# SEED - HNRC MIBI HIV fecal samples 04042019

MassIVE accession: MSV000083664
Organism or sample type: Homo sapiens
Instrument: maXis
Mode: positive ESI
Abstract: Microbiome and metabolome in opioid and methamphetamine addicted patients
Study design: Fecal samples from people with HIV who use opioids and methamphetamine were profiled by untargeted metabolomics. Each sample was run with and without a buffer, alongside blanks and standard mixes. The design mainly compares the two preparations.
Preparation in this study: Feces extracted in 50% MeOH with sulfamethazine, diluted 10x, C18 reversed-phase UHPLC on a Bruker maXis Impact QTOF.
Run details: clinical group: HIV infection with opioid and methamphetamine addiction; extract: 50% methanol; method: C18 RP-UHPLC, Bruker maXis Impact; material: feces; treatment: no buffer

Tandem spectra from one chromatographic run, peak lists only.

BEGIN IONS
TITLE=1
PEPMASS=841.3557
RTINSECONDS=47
85.0285 6
97.0284 17
117.0529 4
127.0392 5
143.0691 100
144.0728 6
145.0482 6
155.0704 5
161.0815 3
162.0766 3
173.0811 4
180.0848 4
185.0793 18
203.0897 46
204.0918 7
221.1004 22
222.1041 7
279.1422 6
END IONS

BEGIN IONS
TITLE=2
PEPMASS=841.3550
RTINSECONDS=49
85.0271 7
97.0280 24
113.0595 6
117.0538 10
117.0919 3
127.0386 7
143.0693 100
144.0721 4
145.0488 6
155.0694 5
167.0684 6
173.0795 8
185.0792 22
203.0901 56
204.0946 7
221.1011 21
222.1047 3
279.1428 6
END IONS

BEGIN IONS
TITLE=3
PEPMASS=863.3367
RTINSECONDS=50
97.0276 1
143.0687 3
144.0730 2
167.0691 1
203.0916 2
221.0989 1
249.0627 1
440.1501 2
440.6565 1
861.3389 1
863.3385 100
END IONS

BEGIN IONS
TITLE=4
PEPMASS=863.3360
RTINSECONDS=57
143.0694 3
175.0356 1
203.0914 2
204.0984 2
221.1009 2
440.1560 1
863.3378 100
END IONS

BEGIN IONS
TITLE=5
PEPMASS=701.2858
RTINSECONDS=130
143.0683 3
203.0867 2
223.1495 2
481.1824 4
644.0182 7
645.0051 2
701.2866 100
END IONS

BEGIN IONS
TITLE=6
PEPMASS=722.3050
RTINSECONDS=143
85.0271 9
97.0271 29
111.0429 10
113.0629 13
127.0373 18
127.0754 9
143.0692 100
144.0712 10
145.0528 10
155.0690 10
163.0584 8
179.0922 9
185.0793 28
203.0901 52
204.0922 9
221.1021 30
222.1006 12
279.1404 13
END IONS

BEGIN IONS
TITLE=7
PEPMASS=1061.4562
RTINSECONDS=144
97.0275 7
113.0603 8
117.0913 9
127.0379 10
143.0690 100
144.0722 8
145.0501 7
161.0802 15
162.0775 8
167.0708 8
185.0790 41
203.0900 73
204.0978 9
221.1003 78
243.1209 15
279.1427 48
383.1538 19
441.1975 21
END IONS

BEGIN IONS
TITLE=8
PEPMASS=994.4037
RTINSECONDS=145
85.0280 7
97.0279 19
113.0585 11
127.0360 7
143.0698 100
144.0710 9
145.0492 11
163.0567 9
185.0820 15
203.0903 69
204.0940 16
221.1008 80
222.1049 12
262.1312 9
279.1472 9
325.1116 9
383.1532 23
441.1981 10
END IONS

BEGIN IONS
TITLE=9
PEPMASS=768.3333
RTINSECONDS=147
85.0279 5
97.0272 12
113.0590 4
143.0701 18
166.0870 8
178.0846 4
185.0794 7
203.0874 5
221.1067 4
244.0947 6
262.1249 6
264.1203 10
282.1328 5
292.1178 30
293.1204 7
310.1281 100
311.1325 19
530.2227 12
END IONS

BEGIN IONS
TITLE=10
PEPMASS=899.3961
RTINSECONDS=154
85.0280 9
97.0284 7
117.0904 10
119.0691 8
143.0695 100
144.0719 8
155.0687 4
161.0802 26
167.0692 7
173.0799 4
179.0912 6
185.0804 34
203.0899 19
204.0944 4
221.1008 10
243.1227 17
261.1327 13
279.1419 20
END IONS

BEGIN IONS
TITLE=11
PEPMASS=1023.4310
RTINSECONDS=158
97.0273 13
117.0519 8
127.0380 8
143.0687 100
144.0725 13
155.0712 5
173.0812 9
185.0799 35
203.0907 53
204.0932 7
221.1017 85
222.1033 6
223.1435 9
279.1444 16
280.1472 5
325.1126 6
383.1542 16
441.1956 9
END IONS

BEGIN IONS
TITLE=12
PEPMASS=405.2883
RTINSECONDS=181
86.0967 3
124.0761 11
136.1124 2
138.0907 2
140.1059 2
146.0583 2
166.0842 2
168.1022 2
180.0468 2
180.1016 100
181.1056 12
195.1120 3
197.0956 2
280.2037 3
285.1230 2
303.1711 17
304.1721 2
405.2873 8
END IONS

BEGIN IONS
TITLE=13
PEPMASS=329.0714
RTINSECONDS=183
181.0483 26
257.1215 51
258.1241 19
265.0662 28
274.1224 11
275.1310 47
276.1335 13
277.0652 27
278.0714 18
279.0628 15
280.0898 100
281.0920 19
282.0868 31
291.0820 12
292.0896 42
293.0894 10
294.0878 19
298.1002 21
END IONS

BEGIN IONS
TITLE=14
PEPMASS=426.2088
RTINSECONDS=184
84.0810 2
86.0963 2
92.0493 2
107.0496 2
108.0437 13
125.1085 4
136.0763 2
140.0168 2
145.0637 2
156.0116 100
157.0130 7
158.0070 5
163.0935 2
241.1024 16
242.1036 3
250.1612 2
304.0796 2
406.1818 3
END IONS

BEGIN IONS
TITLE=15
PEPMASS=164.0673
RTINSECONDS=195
110.0377 28
114.0410 20
115.0534 17
117.0444 43
122.0385 48
123.0455 100
129.0452 51
130.0521 55
146.0610 18
END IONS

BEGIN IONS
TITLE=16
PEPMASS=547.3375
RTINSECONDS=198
82.0617 5
89.0599 84
131.0694 6
133.0861 100
134.0916 10
144.0820 6
177.1134 25
180.1010 17
193.1328 6
194.0794 5
215.1420 5
221.1406 8
275.1450 5
292.0930 5
308.1399 5
390.1448 5
424.1856 9
425.1853 7
END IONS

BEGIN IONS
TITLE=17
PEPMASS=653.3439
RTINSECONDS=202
89.0587 1
97.0659 1
136.0757 2
152.0710 2
164.0724 7
180.1014 3
182.0809 8
183.0858 3
274.1081 1
285.1296 1
287.1244 1
303.1813 2
329.1508 11
330.1528 3
347.1594 5
364.1651 1
651.2909 2
653.3437 100
END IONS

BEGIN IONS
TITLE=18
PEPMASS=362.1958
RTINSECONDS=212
70.0677 5
84.0820 5
89.0599 28
133.0876 23
145.0194 6
146.0965 8
150.0914 8
166.0894 14
177.1138 11
180.1023 20
206.1199 100
207.1233 9
218.1204 22
219.1235 7
235.1475 26
236.1517 7
359.6941 8
362.1960 42
END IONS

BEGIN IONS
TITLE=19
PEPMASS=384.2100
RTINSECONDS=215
89.0604 17
133.0871 21
144.0780 3
166.0898 4
177.1139 12
180.1032 4
214.1349 2
233.0723 2
240.1150 2
258.1367 6
259.1366 18
260.1538 41
261.1560 7
347.1695 2
381.1968 2
381.7037 5
382.2050 3
384.2096 100
END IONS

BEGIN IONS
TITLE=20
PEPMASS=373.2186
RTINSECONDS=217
84.0816 5
124.0787 5
136.1141 5
144.0807 5
162.1286 5
180.1034 21
194.1190 24
195.1211 9
206.1205 52
207.1229 8
210.1290 11
220.1370 37
232.1363 100
233.1387 14
249.1620 78
250.1676 13
273.1641 15
357.2233 5
END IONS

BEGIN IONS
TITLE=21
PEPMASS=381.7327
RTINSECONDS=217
87.0470 5
89.0597 5
103.0411 4
124.0789 12
126.0938 6
140.0157 4
145.0688 4
151.0872 4
154.0892 4
166.0873 7
180.1039 100
181.1093 9
229.1334 6
240.1395 5
243.1232 5
260.1299 4
266.1096 4
344.1796 4
END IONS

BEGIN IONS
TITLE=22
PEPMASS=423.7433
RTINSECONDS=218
87.0459 5
89.0608 15
99.0446 6
111.0428 4
126.0944 4
133.0873 16
172.0088 6
180.1036 100
181.1076 4
261.1328 5
279.0312 4
305.1619 7
331.1738 4
347.1703 5
349.1890 6
375.2036 5
391.1974 7
393.2148 9
END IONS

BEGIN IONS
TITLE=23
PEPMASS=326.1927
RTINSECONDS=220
91.0552 62
98.0068 37
99.0189 9
100.0763 28
117.0709 32
127.0516 100
129.0709 30
131.0870 48
138.0385 80
140.0544 22
143.0869 13
156.0493 53
157.1029 29
169.0814 42
187.0920 31
197.0943 29
214.1212 66
271.1471 11
END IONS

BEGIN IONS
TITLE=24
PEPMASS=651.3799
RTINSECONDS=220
100.0767 4
127.0524 6
131.0869 2
187.0914 1
197.0945 5
214.1216 12
252.1774 3
361.1969 15
362.1983 3
378.2235 3
447.2812 5
448.2668 88
449.2696 27
450.2751 5
465.2931 100
466.2960 28
467.2987 5
651.3801 12
END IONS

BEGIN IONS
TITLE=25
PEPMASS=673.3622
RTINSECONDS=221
180.1033 3
209.0735 7
238.1181 2
272.0642 2
301.1719 3
303.1737 1
439.2770 1
487.2762 15
488.2226 1
488.2808 7
615.3200 43
616.3231 13
617.3198 6
643.3535 3
644.3566 2
670.3022 1
671.3010 2
673.3620 100
END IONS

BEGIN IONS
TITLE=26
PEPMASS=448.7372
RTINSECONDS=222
84.0817 3
86.0992 5
120.0834 3
126.0946 4
128.1081 4
145.1346 32
146.1381 6
149.0712 7
165.0695 5
166.0896 5
180.1039 100
181.1078 9
202.1652 4
213.0341 13
298.1237 4
435.2249 3
437.2404 3
448.7365 22
END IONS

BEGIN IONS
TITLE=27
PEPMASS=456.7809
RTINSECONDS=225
87.0446 10
89.0609 13
99.0454 6
111.0457 4
122.0640 3
124.0773 5
126.0924 7
133.0869 12
155.0718 5
157.0611 8
166.0911 4
168.1036 3
177.1130 4
180.1042 100
391.1989 3
393.2113 5
435.2257 6
437.2412 4
END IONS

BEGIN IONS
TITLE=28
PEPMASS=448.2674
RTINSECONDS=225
87.0454 8
89.0605 70
131.0699 9
133.0872 100
134.0914 9
144.0780 27
166.0911 18
177.1136 61
180.1047 13
199.0991 6
221.1416 16
240.1149 12
277.1012 6
331.1782 9
347.1717 6
391.1973 9
425.2286 7
437.2358 8
END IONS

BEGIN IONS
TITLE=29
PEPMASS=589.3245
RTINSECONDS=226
87.0458 2
89.0606 5
133.0878 6
173.0807 2
177.1141 2
217.1082 3
243.1272 1
261.1348 5
305.1617 5
349.1895 7
393.2167 7
394.2198 2
437.2445 6
481.2730 3
586.3149 11
586.8165 9
587.3164 4
589.3231 100
END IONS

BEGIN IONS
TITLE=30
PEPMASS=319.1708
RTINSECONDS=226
106.0665 7
107.0735 2
120.0810 2
124.0772 6
132.0831 3
134.0612 17
135.0681 8
136.0784 3
148.0773 100
149.0829 13
166.0885 62
167.0915 5
176.0732 18
177.0792 2
194.0840 53
195.0871 5
231.1536 3
259.1511 4
END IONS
